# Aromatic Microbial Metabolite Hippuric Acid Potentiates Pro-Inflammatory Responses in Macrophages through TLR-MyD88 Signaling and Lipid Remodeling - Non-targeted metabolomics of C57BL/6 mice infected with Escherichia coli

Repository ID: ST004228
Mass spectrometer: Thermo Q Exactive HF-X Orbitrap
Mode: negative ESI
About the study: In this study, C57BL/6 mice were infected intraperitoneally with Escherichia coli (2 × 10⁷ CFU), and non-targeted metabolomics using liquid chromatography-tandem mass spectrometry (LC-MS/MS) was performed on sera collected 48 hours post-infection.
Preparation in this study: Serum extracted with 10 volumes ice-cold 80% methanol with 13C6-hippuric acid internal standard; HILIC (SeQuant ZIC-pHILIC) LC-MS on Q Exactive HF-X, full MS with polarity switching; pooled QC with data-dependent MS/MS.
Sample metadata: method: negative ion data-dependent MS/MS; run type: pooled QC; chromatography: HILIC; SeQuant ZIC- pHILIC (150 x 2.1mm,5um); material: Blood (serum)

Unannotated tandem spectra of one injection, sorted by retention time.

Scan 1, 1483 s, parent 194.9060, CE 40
61.994=2
77.891=2
79.019=3
107.014=5
116.928=4
117.929=9
125.025=6
135.009=33
153.020=10
160.892=3
177.896=77
178.903=10
181.002=100

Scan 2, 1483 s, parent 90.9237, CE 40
59.967=7
74.991=100
75.962=2
90.924=11

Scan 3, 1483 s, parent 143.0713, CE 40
70.849=100
102.234=86
118.989=89
122.145=90

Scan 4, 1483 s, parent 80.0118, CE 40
61.988=100
65.287=32
73.007=35

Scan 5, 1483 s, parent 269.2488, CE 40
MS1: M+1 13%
108.128=3
269.249=100

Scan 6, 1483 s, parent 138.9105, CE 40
68.057=11
86.058=11
109.025=33
114.908=13
115.921=100
138.910=41

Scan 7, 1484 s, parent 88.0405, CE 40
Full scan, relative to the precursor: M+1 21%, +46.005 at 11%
55.042=48
60.234=43
66.338=49
69.647=43
88.040=100

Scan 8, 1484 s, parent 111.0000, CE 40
65.999=42
111.000=100

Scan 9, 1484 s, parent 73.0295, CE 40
72.993=2
73.029=100

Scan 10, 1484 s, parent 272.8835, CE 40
61.988=13
99.926=2
116.929=100
228.869=2
236.861=3
254.873=3
272.884=36

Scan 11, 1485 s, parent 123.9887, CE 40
64.442=100

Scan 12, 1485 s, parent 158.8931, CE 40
71.009=3
78.947=3
78.959=4
92.996=4
115.076=11
141.890=5
158.893=100

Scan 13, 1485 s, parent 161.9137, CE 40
61.988=2
115.921=100
144.891=2
161.913=15

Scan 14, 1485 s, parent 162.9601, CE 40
56.996=54
61.988=12
89.043=16
101.024=11
116.921=100
118.993=10
119.051=13
122.968=42
133.066=67
135.045=12
145.891=51
147.031=12
147.081=27
159.188=9
162.960=12

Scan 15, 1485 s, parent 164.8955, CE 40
74.991=8
91.022=3
121.030=36
136.053=6
147.893=6
149.010=83
164.896=100

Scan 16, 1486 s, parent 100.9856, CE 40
58.041=100
93.166=100

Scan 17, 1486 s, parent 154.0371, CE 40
61.988=9
66.010=7
85.004=67
88.001=15
102.031=6
127.026=100
127.105=4
154.037=15

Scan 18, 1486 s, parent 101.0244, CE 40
56.996=100
59.773=49

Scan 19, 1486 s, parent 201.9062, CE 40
65.832=3
70.007=3
99.926=4
102.231=3
116.929=100

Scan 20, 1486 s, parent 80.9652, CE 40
78.959=7
80.965=100

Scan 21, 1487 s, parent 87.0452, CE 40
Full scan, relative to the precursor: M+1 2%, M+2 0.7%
55.747=3
76.873=3
78.959=5
87.045=100

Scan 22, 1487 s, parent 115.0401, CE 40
52.414=9
63.668=11
93.555=11
97.931=100

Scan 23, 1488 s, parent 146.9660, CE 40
61.988=100
86.398=11
113.831=11

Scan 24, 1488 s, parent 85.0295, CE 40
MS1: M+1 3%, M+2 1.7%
51.078=14
85.030=100

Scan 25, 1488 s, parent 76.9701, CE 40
59.967=2
59.985=1
76.970=100

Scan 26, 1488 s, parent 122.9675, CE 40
56.354=29
63.461=26
65.330=28
66.741=29
68.587=30
78.959=100
86.693=28
94.635=31
105.226=32

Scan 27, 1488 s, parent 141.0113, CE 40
54.062=23
68.002=22
141.012=100

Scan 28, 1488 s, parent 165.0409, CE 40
74.991=8
90.978=3
91.023=3
121.029=37
136.053=5
147.893=7
149.010=100
150.032=3
165.041=19

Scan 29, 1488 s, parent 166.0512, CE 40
79.957=57
80.965=4
166.054=100

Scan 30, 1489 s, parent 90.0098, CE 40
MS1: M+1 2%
73.709=1
90.010=100

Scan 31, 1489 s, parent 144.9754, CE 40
59.552=93
63.678=100
102.429=90
107.210=87

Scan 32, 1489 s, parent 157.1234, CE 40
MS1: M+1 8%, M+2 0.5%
55.653=81
63.965=86
78.473=87
78.959=90
81.631=79
98.788=100

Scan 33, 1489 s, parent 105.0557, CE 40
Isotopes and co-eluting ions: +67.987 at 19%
56.122=84
76.792=90
85.559=95
88.391=100

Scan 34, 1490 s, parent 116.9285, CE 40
55.026=3
90.042=4
100.926=100
102.117=3

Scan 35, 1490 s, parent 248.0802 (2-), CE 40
56.395=4
61.988=8
79.957=5
98.413=4
99.473=5
115.816=4
123.994=4
131.523=4
176.995=5
184.002=79
184.504=19
185.365=4
186.907=4
191.009=8
239.457=5
248.080=100
320.486=5
342.477=5
466.531=5

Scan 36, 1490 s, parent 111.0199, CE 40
65.998=100
67.889=37
111.020=93

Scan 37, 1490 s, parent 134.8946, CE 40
57.058=4
73.046=4
90.924=6
99.926=7
134.895=100

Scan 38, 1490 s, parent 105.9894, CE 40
55.633=19
59.996=100
60.186=21
64.975=22
78.959=66
85.306=24
87.485=19

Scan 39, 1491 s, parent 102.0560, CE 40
61.988=97
73.029=91
102.056=100

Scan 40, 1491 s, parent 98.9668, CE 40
57.034=100
58.392=53
65.053=63
